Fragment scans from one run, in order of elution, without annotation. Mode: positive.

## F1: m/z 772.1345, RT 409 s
630.549 100
631.550 76
184.072 55
603.536 48
629.543 40
628.539 20
340.293 11
341.294 9
577.523 8
339.293 6
575.505 4
342.300 4
627.535 3
196.073 3
265.250 2
185.080 2
593.504 2
313.274 2

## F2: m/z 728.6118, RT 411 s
710.591 100
548.537 52
264.269 24
236.236 15
530.531 13
577.521 11
587.510 7
566.550 5
532.545 5
518.540 4
603.528 3
254.244 3

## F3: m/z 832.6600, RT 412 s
774.602 100
832.653 26
184.074 12
604.538 4
773.515 3
745.546 3
649.532 2

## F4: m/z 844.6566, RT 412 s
786.602 100
844.655 30
184.073 11
703.567 4

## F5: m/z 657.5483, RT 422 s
311.258 100
312.262 86
640.502 41
386.278 35
385.274 24
622.488 21
527.461 7
294.231 7
293.225 6
219.212 4
237.219 4
135.116 3
639.512 3
121.101 3
238.225 3
227.180 3
220.212 2
228.180 2
185.133 2

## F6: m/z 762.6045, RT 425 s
762.600 100
184.072 26
760.169 5
124.999 3
184.960 2
524.372 2
184.856 1
185.167 1
86.097 1
579.533 1
185.068 1
510.354 1
478.326 1
166.062 1

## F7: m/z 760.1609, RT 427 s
184.073 100
619.556 14
618.552 9
185.077 5

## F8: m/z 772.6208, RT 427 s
631.559 100
630.555 16
629.552 10
184.073 7

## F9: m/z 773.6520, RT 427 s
632.562 100
184.072 25
630.555 22
631.560 18
629.555 2

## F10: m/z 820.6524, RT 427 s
679.567 100
762.603 11
393.337 7

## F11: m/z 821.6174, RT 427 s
680.571 100
812.621 12
813.620 10
763.604 9
679.570 8
184.072 4
394.340 4
393.338 3

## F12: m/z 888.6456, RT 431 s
888.647 100
788.620 18
184.073 10
885.816 1

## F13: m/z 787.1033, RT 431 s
184.073 100
185.076 15
124.999 4

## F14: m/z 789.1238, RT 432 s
184.073 100
185.076 9
125.000 8
786.101 4
86.098 4
524.373 3
787.103 2

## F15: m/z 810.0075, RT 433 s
788.618 100
751.528 48
627.537 41
184.072 38
789.624 35
668.575 21
605.547 16
790.622 7
808.040 3
146.983 2
790.648 2
185.073 2
807.982 2
790.686 2
467.268 2

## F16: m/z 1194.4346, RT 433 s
811.604 100
810.599 90
788.622 88
789.622 75
812.613 42
897.486 14
790.617 12
785.366 12
731.430 11
790.646 10
184.075 10
729.309 7
841.400 7
841.437 7
628.529 6
563.227 6
675.365 4
619.289 4
751.503 4
776.606 4
953.526 3
752.536 3
803.663 3
787.469 3
899.627 3
791.630 3
751.561 2
813.617 2

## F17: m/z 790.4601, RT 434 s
184.073 100
185.076 53
186.077 26
788.101 12
125.000 6
605.549 4

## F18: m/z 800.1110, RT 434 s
788.618 100
789.619 91
184.072 56
800.106 27
339.286 13
603.535 12
790.629 12
751.539 10
752.528 9
628.524 4
658.589 4
630.545 4
504.343 4
627.525 4
605.550 4
658.564 4
657.593 3
751.507 3
781.623 3
629.561 3
606.562 3
185.077 3
146.979 2
629.524 2
365.301 2
627.548 2

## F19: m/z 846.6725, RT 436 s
788.620 100
705.585 44
184.073 10
419.353 3

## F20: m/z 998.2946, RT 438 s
998.293 100
371.102 19
355.071 18
429.087 14
445.121 9
503.114 7
341.016 7
281.051 6
963.245 6
963.276 6
267.000 3
445.145 3
519.131 2
826.669 2
826.626 1
995.097 1
207.033 1
629.552 1
947.239 1
415.034 1
815.639 1
223.063 1
519.163 1
297.089 1
651.141 1
814.636 1
725.150 1
725.192 1
221.087 1
147.068 1
813.629 1

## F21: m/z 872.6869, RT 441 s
814.634 100
872.686 25
184.073 10

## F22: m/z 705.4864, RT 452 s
705.485 100
184.073 22
314.277 20
313.271 20
393.297 14
392.294 13
564.536 10
423.363 3
703.279 2
436.271 2
295.319 2
687.592 2
467.326 2
336.307 2
437.283 1
185.076 1
121.103 1
308.301 1
687.569 1
615.491 1
563.528 1
341.315 1

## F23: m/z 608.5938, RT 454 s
339.289 100
573.486 82
496.268 40
552.334 34
309.243 20
440.210 14
341.306 11
313.271 11
591.498 9
495.267 9
311.262 8
551.323 7
285.246 5
337.274 5
439.208 5
384.146 4
383.142 4
575.502 3
233.189 3
235.209 3
283.264 2
335.262 2
327.081 2

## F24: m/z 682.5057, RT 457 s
665.462 100
609.399 28
553.335 15
497.274 11
496.271 9
552.333 8
608.395 6
664.457 4
440.206 2
441.210 2

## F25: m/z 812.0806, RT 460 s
184.073 100
627.538 48
671.596 29
649.629 22
752.585 21
626.584 21
670.585 21
809.645 17
631.635 11
628.590 11
752.528 10
812.076 10
751.592 9
787.705 9
632.638 9
788.678 8
752.622 7
750.596 7
629.564 7
809.994 5
341.305 5
753.572 5
631.601 4
657.588 4
627.508 4
529.342 3
809.703 3
788.664 3
788.711 3
787.657 3
753.610 3
753.521 3
670.604 3
627.602 3
538.479 3
776.575 2

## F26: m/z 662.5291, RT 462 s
645.534 100
627.529 71
339.288 57
340.296 37
341.298 25
363.290 21
338.279 15
337.276 11
289.253 9
365.301 7
362.273 7
149.023 7
364.298 6
288.239 6
271.238 5
625.528 5
287.232 4
561.482 4
270.229 4
644.549 4
313.274 3
312.264 3
203.180 3
342.308 3
311.260 3
626.526 2
361.280 2
392.333 2
269.226 2
660.448 2
191.176 2
309.236 2
171.117 2
204.183 2

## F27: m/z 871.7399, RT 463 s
813.685 100
686.614 14
184.073 13
811.670 3
686.654 2

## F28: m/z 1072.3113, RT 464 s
1072.306 100
355.071 15
371.100 13
445.124 9
1037.274 9
429.087 9
503.110 5
341.018 4
281.050 4
519.140 2
266.998 2
221.084 2
577.127 2
799.209 1
593.169 1
415.028 1
1021.216 1
297.084 1
223.064 1
147.065 1
207.026 1
667.174 1
664.442 1

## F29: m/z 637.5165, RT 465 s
602.523 100
340.294 41
339.290 36
620.534 20
338.278 18
337.274 17
366.310 6
311.259 5
365.306 4
312.262 4
601.518 3
313.274 2
314.277 2
263.236 2
364.293 2

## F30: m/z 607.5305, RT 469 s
589.524 100
607.528 92
339.290 57
325.271 25
589.569 14
495.268 11
327.287 9
439.203 7
571.570 5
311.263 4
337.268 4
251.240 3
313.271 3
151.150 3
383.141 3
299.252 3
262.259 3
551.328 3
135.116 3
163.152 2
515.481 2
589.654 2
353.302 2

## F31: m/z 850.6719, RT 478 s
709.615 100
423.385 10

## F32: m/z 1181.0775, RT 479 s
612.557 100
577.519 44
586.542 36
551.508 34
1181.067 25
313.272 25
339.293 16
595.534 11
709.613 9
859.145 5
617.517 4
341.305 2

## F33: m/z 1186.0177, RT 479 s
617.511 100
1186.026 40
591.499 39
616.574 3
590.536 2

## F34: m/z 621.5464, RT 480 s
603.588 100
621.554 56
339.290 46
236.237 26
237.240 19
585.582 13
265.256 5
254.248 4
573.580 3
255.252 3
224.237 3
602.589 2

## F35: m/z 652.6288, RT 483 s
617.539 100
635.555 43
634.628 42
381.300 38
328.293 35
329.294 19
327.287 19
314.277 13
547.475 13
378.312 11
379.312 10
315.279 10
364.291 10
313.274 9
616.605 7
353.268 7
290.254 6
365.296 6
409.331 6
286.273 5
340.291 5
304.276 5
575.490 5
377.303 5
363.283 5
339.290 4
615.535 4
268.265 3
272.242 3
271.244 3
289.253 3
273.251 3
354.297 3
341.293 3
59.062 2
617.603 2

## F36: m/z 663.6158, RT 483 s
342.309 100
341.305 97
628.539 62
646.549 53
362.278 26
339.290 25
340.293 25
361.275 21
288.241 21
287.237 21
269.227 12
270.230 11
203.179 9
607.393 8
551.329 6
495.265 6
204.182 6
364.293 5
363.291 4
289.253 4
290.257 4
189.163 3
271.243 3
272.245 3
133.101 2
171.117 2

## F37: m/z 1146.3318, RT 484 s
1146.330 100
355.070 16
371.102 15
1111.295 14
429.089 14
445.119 11
503.108 5
341.016 5
281.049 5
519.137 2
266.997 1
577.128 1
221.082 1
651.148 1
415.036 1
1095.250 1
297.081 1
889.230 1
223.061 1
295.103 1
741.192 1
1111.225 1
207.032 1
873.204 1

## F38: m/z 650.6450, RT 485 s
327.291 100
615.538 90
632.633 38
633.547 35
650.639 28
363.290 22
289.252 16
339.289 16
313.273 15
377.306 11
271.242 9
341.305 4
351.288 4
205.196 4
303.268 3
284.293 3
264.268 3
365.305 2
285.257 2
353.304 2
325.275 2

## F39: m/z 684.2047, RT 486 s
684.206 100
429.090 27
341.019 16
355.072 10
221.083 4
281.051 3
207.032 3
266.999 2
400.987 2
147.066 1
295.109 1
489.061 1
445.117 1
475.009 1

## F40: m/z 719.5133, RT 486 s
719.521 100
659.494 51
321.210 31
377.237 4
578.519 3
347.225 3
628.606 2
602.611 2
184.075 2
403.244 1
395.255 1
578.537 1
339.227 1

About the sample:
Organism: Homo sapiens
Medium: delipidated serum DMEM
Treatment: oleic acid 200 uM
Material: cultured hepatoma cells
Method: positive mode QTOF lipidomics
Genotype: PPP1R3B overexpression
Time: 24 h
Strain: HuH-7 Lok
Dataset: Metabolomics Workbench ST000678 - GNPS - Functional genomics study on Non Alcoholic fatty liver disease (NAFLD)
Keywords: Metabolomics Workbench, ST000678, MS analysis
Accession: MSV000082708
